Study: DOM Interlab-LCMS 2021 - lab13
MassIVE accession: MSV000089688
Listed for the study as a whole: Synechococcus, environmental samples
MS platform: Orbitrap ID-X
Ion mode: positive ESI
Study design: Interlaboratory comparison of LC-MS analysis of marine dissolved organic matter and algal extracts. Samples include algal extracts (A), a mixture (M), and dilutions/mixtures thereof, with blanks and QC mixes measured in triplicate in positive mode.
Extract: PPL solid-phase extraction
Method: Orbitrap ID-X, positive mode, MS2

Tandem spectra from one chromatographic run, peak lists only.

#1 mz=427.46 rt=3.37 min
main peaks	269.38; 271.40; 427.46
other peaks	71.16; 72.90; 85.19; 96.01; 101.16; 111.15; 129.18; 147.21; 212.27; 269.48; 270.38; 285.39; 299.42; 300.43; 393.48; 393.51; 419.16; 427.60; 427.64

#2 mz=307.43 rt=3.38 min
main peaks	307.43; 307.47
other peaks	121.89; 146.84; 146.85; 173.54; 221.12; 229.32; 247.35; 261.38; 262.83; 263.40; 266.37; 275.37; 279.37; 289.40; 289.44; 290.39; 290.43; 307.38; 307.40; 307.51

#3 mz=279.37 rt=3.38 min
main peaks	219.27; 279.37; 279.41
other peaks	57.13; 93.16; 149.17; 163.24; 172.09; 173.54; 201.25; 216.13; 219.33; 220.28; 229.32; 233.36; 234.15; 247.35; 261.38; 262.37; 279.39; 279.45; 279.51

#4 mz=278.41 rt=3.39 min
main peaks	219.27; 278.41; 278.45
other peaks	149.17; 166.25; 170.10; 173.12; 173.54; 190.27; 192.24; 196.16; 201.25; 214.13; 214.15; 218.33; 246.36; 247.35; 260.39; 260.42; 261.38; 278.38; 278.49

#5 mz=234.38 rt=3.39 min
main peaks	174.30; 234.38
other peaks	72.12; 74.13; 108.07; 110.17; 114.08; 116.19; 128.20; 152.22; 158.22; 170.13; 173.54; 175.26; 189.11; 194.12; 202.31; 202.32; 212.15; 234.34; 234.42; 234.45

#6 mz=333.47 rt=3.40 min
main peaks	206.25; 283.39; 301.42; 315.45; 333.47; 333.51
other peaks	76.91; 83.13; 86.15; 111.15; 125.18; 128.20; 173.54; 193.24; 202.31; 238.96; 241.34; 251.13; 255.37; 269.16; 333.45; 333.55

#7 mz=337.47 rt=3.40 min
main peaks	70.13; 305.42; 319.45; 337.44; 337.47; 337.51; 337.54; 337.56
other peaks	71.14; 146.84; 146.85; 146.86; 173.54; 223.24; 233.16; 242.75; 277.39; 287.39; 293.44; 306.42; 319.48; 320.43

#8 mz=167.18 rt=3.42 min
main peaks	85.04; 103.07
other peaks	57.02; 57.09; 79.13; 91.14; 93.16; 105.17; 107.16; 107.19; 109.17; 121.10; 121.18; 121.22; 126.11; 139.21; 144.14; 149.17; 149.24; 167.24; 167.25; 167.27

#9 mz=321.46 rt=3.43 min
main peaks	303.43; 321.46; 321.50
other peaks	83.13; 111.15; 146.84; 146.85; 146.86; 173.54; 176.90; 202.29; 229.32; 247.36; 259.40; 261.38; 275.41; 289.41; 303.40; 304.42; 321.43

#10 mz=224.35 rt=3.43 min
main peaks	93.16; 114.08; 121.18; 132.11; 142.10; 160.13; 165.22; 224.35; 224.39
other peaks	57.00; 58.12; 60.14; 73.01; 79.13; 91.04; 91.14; 119.17; 155.14; 156.13; 183.17; 206.32; 224.31

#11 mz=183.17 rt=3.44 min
main peaks	57.00; 114.08; 132.10; 142.10
other peaks	67.12; 73.01; 81.15; 91.04; 95.18; 98.07; 99.14; 109.17; 119.09; 123.20; 137.20; 137.23; 160.13; 165.25; 183.25; 183.28; 183.30; 183.33

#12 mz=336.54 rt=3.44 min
main peaks	70.13; 112.20; 122.19; 173.54; 304.38; 305.42; 319.45; 319.49; 336.44; 336.48; 336.51; 336.54; 336.55
other peaks	60.12; 94.11; 180.28; 208.25; 254.73; 277.43; 301.42

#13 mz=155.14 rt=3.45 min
main peaks	73.01; 91.04; 114.08; 114.20; 155.31
other peaks	55.11; 67.12; 69.14; 73.15; 79.13; 81.15; 85.15; 95.14; 96.18; 109.07; 109.17; 111.15; 123.17; 127.20; 132.11; 137.20; 155.22

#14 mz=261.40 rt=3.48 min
main peaks	72.15; 84.13; 132.23
other peaks	55.11; 130.18; 170.29; 184.28; 198.31; 244.36; 261.38; 261.40; 261.42

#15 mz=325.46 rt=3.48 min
main peaks	173.54; 215.29; 275.38; 293.40; 307.43; 308.42; 325.46; 325.50; 325.54
other peaks	75.10; 93.13; 97.12; 163.24; 179.26; 207.28; 209.32; 213.99; 237.35; 267.22; 284.58; 325.61

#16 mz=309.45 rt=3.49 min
main peaks	81.15; 97.12; 119.13; 135.18; 136.18; 161.26; 173.54; 177.13; 209.32; 234.34; 237.35; 251.35; 279.37; 279.41; 293.41; 293.44; 294.39; 294.43
other peaks	191.30; 193.29; 279.51; 294.27

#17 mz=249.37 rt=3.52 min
main peaks	88.13; 146.20; 215.29; 233.32
other peaks	59.11; 95.14; 120.20; 122.18; 140.21; 164.23; 173.55; 187.27; 188.10; 191.31; 206.13; 219.33; 233.36; 234.34

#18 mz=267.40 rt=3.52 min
main peaks	136.21; 179.25; 196.29; 231.34; 249.37; 267.40; 267.44
other peaks	137.20; 173.54; 203.32; 207.32; 221.35; 231.38; 235.34; 249.41; 250.35

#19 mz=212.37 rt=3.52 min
main peaks	84.16; 212.37
other peaks	81.15; 85.04; 89.04; 93.16; 95.18; 103.07; 107.07; 121.10; 126.11; 130.11; 138.26; 144.14; 148.14; 152.22; 152.26; 180.28; 194.27; 194.35; 212.30; 212.34

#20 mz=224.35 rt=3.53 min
main peaks	79.13; 93.16; 114.08; 121.18; 132.11; 142.10; 160.13; 165.22; 224.35; 224.39
other peaks	57.00; 58.12; 60.14; 73.01; 91.14; 95.14; 155.14; 156.13; 178.13; 183.17; 201.17; 224.31

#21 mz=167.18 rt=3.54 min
main peaks	85.04; 103.07
other peaks	57.02; 57.09; 79.13; 81.15; 91.14; 93.16; 95.14; 107.16; 107.19; 109.17; 121.10; 121.22; 126.11; 139.21; 144.14; 149.24; 167.20; 167.24; 167.25; 167.27

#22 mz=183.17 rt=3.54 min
main peaks	57.00; 114.08; 123.20; 132.11; 138.23; 142.10; 183.29
other peaks	67.12; 73.01; 81.15; 91.04; 95.14; 95.18; 99.14; 109.17; 119.09; 137.23; 151.23; 160.13; 173.54; 183.25; 183.28

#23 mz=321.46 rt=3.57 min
main peaks	291.39; 305.45
other peaks	85.11; 104.92; 173.54; 173.55; 174.23; 188.22; 219.28; 220.32; 232.29; 245.34; 247.35; 259.33; 263.36; 273.39; 277.39; 278.38; 291.42; 292.39; 305.42; 306.40

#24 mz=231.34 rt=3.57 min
main peaks	173.54; 188.28; 231.31; 231.34
other peaks	55.07; 69.14; 81.15; 85.04; 93.16; 106.07; 111.19; 135.25; 139.18; 139.21; 139.25; 144.14; 150.10; 203.32; 213.28; 216.30; 231.37; 231.38

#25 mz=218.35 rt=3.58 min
main peaks	96.18; 114.20; 200.33; 218.37
other peaks	69.14; 79.13; 86.15; 87.13; 97.06; 97.16; 115.09; 115.19; 123.20; 132.23; 133.11; 151.23; 155.10; 173.12; 177.15; 218.30; 218.33; 218.35

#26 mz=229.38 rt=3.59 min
main peaks	70.13; 72.15; 130.22
other peaks	55.11; 81.15; 95.18; 105.17; 109.17; 109.21; 133.23; 147.26; 151.26; 173.54; 179.28; 215.34; 229.38

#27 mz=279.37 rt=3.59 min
main peaks	149.17; 219.27; 279.37; 279.41
other peaks	57.13; 103.14; 133.23; 172.09; 173.54; 201.25; 201.30; 216.13; 219.33; 229.32; 233.36; 234.34; 235.38; 247.35; 261.38; 262.37; 279.45; 279.51

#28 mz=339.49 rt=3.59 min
main peaks	229.32; 307.43; 321.46; 339.49; 339.53
other peaks	97.12; 115.15; 146.85; 193.29; 201.95; 262.37; 289.40; 295.42; 304.42; 321.43; 322.41; 322.45; 323.45; 339.46; 339.57

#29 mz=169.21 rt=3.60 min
main peaks	169.21
other peaks	67.12; 79.13; 81.11; 81.15; 95.14; 95.18; 100.12; 105.17; 109.17; 123.20; 128.15; 137.16; 137.24; 141.15; 146.17; 151.22; 152.22; 159.18; 169.23; 169.25; 169.30

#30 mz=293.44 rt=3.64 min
main peaks	231.38; 275.41; 293.40; 293.44
other peaks	85.11; 147.19; 159.22; 164.24; 173.54; 179.28; 203.35; 215.29; 233.36; 249.41; 261.34; 261.38; 262.33; 275.37; 293.48
